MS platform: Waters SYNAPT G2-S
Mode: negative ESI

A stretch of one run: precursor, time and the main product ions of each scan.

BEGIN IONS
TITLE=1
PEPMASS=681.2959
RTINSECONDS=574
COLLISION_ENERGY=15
681.296 786
462.712 368
361.899 552
352.418 343
347.372 460
330.987 335
312.260 318
293.860 310
274.889 715
255.748 310
248.958 335
238.836 999
206.898 510
100.934 326
END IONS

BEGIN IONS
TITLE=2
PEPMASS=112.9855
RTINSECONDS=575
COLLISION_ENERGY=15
100.159 59
99.927 999
99.616 73
97.929 77
END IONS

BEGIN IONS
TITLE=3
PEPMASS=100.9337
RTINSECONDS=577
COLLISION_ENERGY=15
100.933 999
60.772 387
50.365 530
END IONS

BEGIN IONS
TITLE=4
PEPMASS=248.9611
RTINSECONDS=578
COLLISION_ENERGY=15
233.155 224
196.068 209
181.012 283
167.032 388
146.036 313
116.929 358
109.064 999
99.925 253
END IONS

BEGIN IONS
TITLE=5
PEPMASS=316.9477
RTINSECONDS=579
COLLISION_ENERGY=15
286.984 333
285.986 300
249.148 316
245.114 266
214.979 366
207.010 516
191.065 333
188.860 649
138.913 250
135.005 433
117.072 916
116.927 999
115.923 666
99.926 466
END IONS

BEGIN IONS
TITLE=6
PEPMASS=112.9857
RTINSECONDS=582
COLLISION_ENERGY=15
100.136 135
99.926 999
66.102 135
END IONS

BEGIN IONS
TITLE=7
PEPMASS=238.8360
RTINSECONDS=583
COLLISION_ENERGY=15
238.836 999
225.152 116
183.013 151
162.985 103
153.089 82
150.913 78
132.908 151
117.923 78
116.920 155
116.035 103
115.921 388
111.008 125
100.923 108
99.925 78
END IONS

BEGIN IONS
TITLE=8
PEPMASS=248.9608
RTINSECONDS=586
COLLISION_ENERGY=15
232.827 407
184.063 185
116.930 221
100.057 302
99.925 999
END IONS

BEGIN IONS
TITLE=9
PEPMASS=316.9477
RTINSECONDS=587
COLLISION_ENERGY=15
273.181 359
236.841 297
204.947 312
203.011 375
179.978 359
147.068 484
138.911 265
116.928 999
114.991 297
114.933 343
114.056 453
112.985 325
99.926 734
50.063 406
END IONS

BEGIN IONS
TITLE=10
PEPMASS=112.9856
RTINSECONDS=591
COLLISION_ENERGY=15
100.591 50
100.073 53
99.926 999
97.930 93
END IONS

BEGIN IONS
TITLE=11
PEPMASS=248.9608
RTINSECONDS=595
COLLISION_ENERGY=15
173.372 529
99.926 999
END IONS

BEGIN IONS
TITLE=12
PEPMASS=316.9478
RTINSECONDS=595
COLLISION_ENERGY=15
301.840 147
273.978 202
208.090 293
180.963 174
159.892 238
138.909 156
116.929 999
112.987 403
END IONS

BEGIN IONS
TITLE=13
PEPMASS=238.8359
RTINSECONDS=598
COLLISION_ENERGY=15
238.837 406
223.044 103
197.157 123
155.047 212
148.903 251
136.938 133
123.008 118
115.921 999
101.924 93
99.927 418
96.018 167
END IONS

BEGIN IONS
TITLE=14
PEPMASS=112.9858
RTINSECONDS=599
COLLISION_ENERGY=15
99.926 999
97.931 311
93.372 91
63.269 239
END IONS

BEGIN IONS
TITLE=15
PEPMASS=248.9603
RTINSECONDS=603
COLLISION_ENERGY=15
178.056 283
155.952 622
147.049 999
142.041 584
139.022 264
125.928 829
116.930 528
112.987 528
END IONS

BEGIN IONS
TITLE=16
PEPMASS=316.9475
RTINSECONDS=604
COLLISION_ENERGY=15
282.699 476
271.228 349
160.892 396
155.108 238
140.010 444
138.911 650
134.048 729
116.929 999
114.934 983
113.926 745
112.989 412
END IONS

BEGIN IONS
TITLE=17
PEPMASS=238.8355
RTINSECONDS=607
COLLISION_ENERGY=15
238.835 999
176.035 606
116.920 180
115.920 393
100.118 213
99.927 236
END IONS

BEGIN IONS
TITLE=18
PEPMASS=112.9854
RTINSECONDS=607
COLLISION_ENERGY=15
99.925 999
58.476 75
END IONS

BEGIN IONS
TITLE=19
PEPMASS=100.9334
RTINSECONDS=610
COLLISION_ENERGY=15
100.933 999
97.943 505
84.931 254
83.930 237
END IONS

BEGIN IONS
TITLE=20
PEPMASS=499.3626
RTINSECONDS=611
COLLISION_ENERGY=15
499.362 210
373.203 203
314.716 311
301.809 210
269.245 564
247.119 253
238.836 485
236.841 253
206.906 304
206.892 210
144.924 586
116.929 239
112.986 999
100.932 658
END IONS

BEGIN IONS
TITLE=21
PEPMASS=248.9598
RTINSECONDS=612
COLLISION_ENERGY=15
191.058 441
190.046 999
165.021 411
137.033 823
136.040 500
126.904 705
116.926 823
112.989 588
77.992 470
END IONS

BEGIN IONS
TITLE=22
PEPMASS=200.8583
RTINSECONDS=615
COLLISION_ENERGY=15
176.046 130
116.927 203
100.111 122
99.925 999
END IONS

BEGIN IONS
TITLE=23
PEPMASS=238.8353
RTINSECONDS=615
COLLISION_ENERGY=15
238.835 627
218.900 133
197.056 179
116.920 91
115.920 999
100.934 127
99.924 238
53.897 62
END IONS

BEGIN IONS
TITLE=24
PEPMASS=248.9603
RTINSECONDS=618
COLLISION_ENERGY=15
213.976 908
204.156 681
194.052 954
112.983 999
99.923 908
END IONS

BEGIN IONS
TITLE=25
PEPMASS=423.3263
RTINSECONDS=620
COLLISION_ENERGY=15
403.418 354
351.229 354
339.205 367
305.150 443
286.354 278
274.886 708
259.005 392
206.901 514
206.896 447
205.160 999
116.927 480
111.045 379
100.936 407
100.927 327
END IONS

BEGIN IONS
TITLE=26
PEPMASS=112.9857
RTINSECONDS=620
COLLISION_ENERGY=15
100.204 144
99.925 999
51.447 130
END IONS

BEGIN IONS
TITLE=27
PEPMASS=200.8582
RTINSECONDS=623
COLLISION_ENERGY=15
200.858 63
100.934 70
99.926 999
80.061 50
END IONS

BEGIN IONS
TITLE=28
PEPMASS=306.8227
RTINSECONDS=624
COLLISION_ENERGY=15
280.829 397
259.149 198
240.837 213
239.837 580
238.842 264
238.833 933
209.017 228
124.946 198
116.995 213
116.920 294
115.921 999
97.948 140
96.961 213
84.939 154
END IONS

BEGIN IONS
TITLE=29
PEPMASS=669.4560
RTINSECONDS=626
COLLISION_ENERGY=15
669.458 999
626.724 108
499.358 113
431.231 137
410.855 118
352.861 134
255.232 232
187.096 142
180.977 111
173.079 121
168.923 108
144.926 142
112.987 224
100.933 152
END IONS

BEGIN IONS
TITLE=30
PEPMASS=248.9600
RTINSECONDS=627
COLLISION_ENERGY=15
196.401 697
175.809 999
159.029 740
END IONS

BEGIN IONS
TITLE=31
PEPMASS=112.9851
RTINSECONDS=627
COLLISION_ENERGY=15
99.927 999
END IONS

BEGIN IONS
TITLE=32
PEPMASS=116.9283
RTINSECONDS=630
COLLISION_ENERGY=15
116.928 430
101.926 136
99.926 999
83.931 152
60.904 81
END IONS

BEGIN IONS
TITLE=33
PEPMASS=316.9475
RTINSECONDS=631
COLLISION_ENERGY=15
249.055 480
216.949 859
209.996 480
206.061 300
176.899 699
116.927 999
112.984 414
102.934 619
99.926 380
END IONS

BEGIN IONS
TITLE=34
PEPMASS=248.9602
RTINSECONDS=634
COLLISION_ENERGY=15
221.099 922
208.990 999
204.961 653
191.952 612
END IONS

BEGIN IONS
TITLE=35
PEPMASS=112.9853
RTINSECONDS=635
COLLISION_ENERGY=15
100.163 109
99.925 999
END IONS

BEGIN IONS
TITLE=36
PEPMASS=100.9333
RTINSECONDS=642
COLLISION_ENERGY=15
100.933 980
83.932 999
END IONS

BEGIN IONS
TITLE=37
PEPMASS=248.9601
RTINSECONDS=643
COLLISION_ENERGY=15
162.078 461
124.048 487
107.030 999
99.924 871
END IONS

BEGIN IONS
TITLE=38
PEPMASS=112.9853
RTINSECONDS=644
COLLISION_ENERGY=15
102.188 129
99.926 999
97.930 153
END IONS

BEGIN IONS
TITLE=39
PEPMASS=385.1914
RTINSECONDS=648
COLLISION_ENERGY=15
366.179 338
340.197 234
338.987 286
228.065 208
206.897 208
138.907 455
133.120 247
130.827 273
118.925 455
117.929 999
117.057 216
116.930 400
112.984 871
99.925 247
END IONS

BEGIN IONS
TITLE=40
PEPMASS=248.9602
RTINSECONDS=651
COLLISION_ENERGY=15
174.019 416
172.995 888
159.066 583
139.932 555
132.869 500
113.063 442
101.918 999
END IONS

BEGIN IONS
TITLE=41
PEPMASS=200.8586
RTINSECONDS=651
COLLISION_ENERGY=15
200.860 656
152.926 780
113.929 437
100.932 468
99.926 999
END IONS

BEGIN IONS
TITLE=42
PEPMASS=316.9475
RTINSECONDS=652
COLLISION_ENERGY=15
199.849 319
176.891 376
158.071 333
152.996 579
137.999 999
116.981 348
116.928 304
112.989 574
112.984 310
104.993 275
92.902 622
END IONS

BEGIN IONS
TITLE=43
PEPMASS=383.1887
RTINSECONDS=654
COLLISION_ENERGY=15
383.188 999
340.201 92
339.202 307
321.310 48
321.185 46
297.243 49
259.275 88
161.003 47
143.898 54
118.930 61
116.929 592
112.984 138
84.940 59
83.051 54
END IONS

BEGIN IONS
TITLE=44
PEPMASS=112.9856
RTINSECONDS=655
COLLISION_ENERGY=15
99.926 999
END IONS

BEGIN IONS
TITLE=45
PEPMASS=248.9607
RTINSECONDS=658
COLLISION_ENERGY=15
235.120 491
183.009 315
179.110 683
112.989 999
END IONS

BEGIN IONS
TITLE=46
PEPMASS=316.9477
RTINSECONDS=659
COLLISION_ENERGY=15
271.229 851
223.015 592
160.011 592
141.092 555
112.987 999
END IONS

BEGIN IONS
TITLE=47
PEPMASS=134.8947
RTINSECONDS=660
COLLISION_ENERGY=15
100.927 999
END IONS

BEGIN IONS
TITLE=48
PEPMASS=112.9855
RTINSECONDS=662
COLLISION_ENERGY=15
99.925 999
66.282 872
END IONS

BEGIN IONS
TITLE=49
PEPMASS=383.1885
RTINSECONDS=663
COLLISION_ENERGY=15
383.190 999
365.173 61
340.203 109
321.192 59
254.253 57
241.071 57
238.839 82
228.058 48
199.977 69
171.949 44
116.928 371
112.986 174
111.010 44
100.933 169
END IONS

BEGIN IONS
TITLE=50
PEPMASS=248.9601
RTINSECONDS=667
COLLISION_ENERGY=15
166.080 999
162.716 301
142.921 349
103.289 301
93.940 254
END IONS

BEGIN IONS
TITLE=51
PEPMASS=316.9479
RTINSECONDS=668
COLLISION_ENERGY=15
307.356 468
250.994 562
228.994 999
188.085 687
116.929 593
END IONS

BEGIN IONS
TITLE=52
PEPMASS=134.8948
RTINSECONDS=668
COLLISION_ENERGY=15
134.893 384
99.925 435
97.933 999
54.002 410
END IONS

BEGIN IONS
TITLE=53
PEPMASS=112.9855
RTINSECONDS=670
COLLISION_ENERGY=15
99.925 999
97.931 309
END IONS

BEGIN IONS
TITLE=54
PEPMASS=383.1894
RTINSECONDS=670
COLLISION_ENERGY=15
383.190 999
341.210 140
340.266 114
296.810 140
219.176 127
199.982 114
184.011 131
116.929 442
113.128 307
113.026 193
112.984 123
101.074 96
100.935 631
84.939 104
END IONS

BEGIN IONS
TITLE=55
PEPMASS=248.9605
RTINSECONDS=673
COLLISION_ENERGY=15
230.053 803
178.052 705
147.042 529
129.982 313
116.861 313
113.097 294
112.987 999
END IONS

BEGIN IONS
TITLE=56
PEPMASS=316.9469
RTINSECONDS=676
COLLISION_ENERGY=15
291.161 599
188.088 500
158.918 999
134.894 866
114.936 999
END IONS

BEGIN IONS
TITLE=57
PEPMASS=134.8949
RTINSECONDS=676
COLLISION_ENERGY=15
134.895 999
99.926 227
55.745 659
END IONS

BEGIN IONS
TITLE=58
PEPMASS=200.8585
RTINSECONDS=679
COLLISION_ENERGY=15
180.790 294
100.061 411
99.925 999
END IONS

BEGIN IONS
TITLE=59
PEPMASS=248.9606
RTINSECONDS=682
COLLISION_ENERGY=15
112.987 478
66.774 478
66.711 999
END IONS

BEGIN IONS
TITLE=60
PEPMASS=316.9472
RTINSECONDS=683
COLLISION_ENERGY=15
245.953 394
228.001 154
226.226 999
226.028 279
199.851 471
184.099 307
152.044 490
138.911 144
131.062 154
112.987 298
END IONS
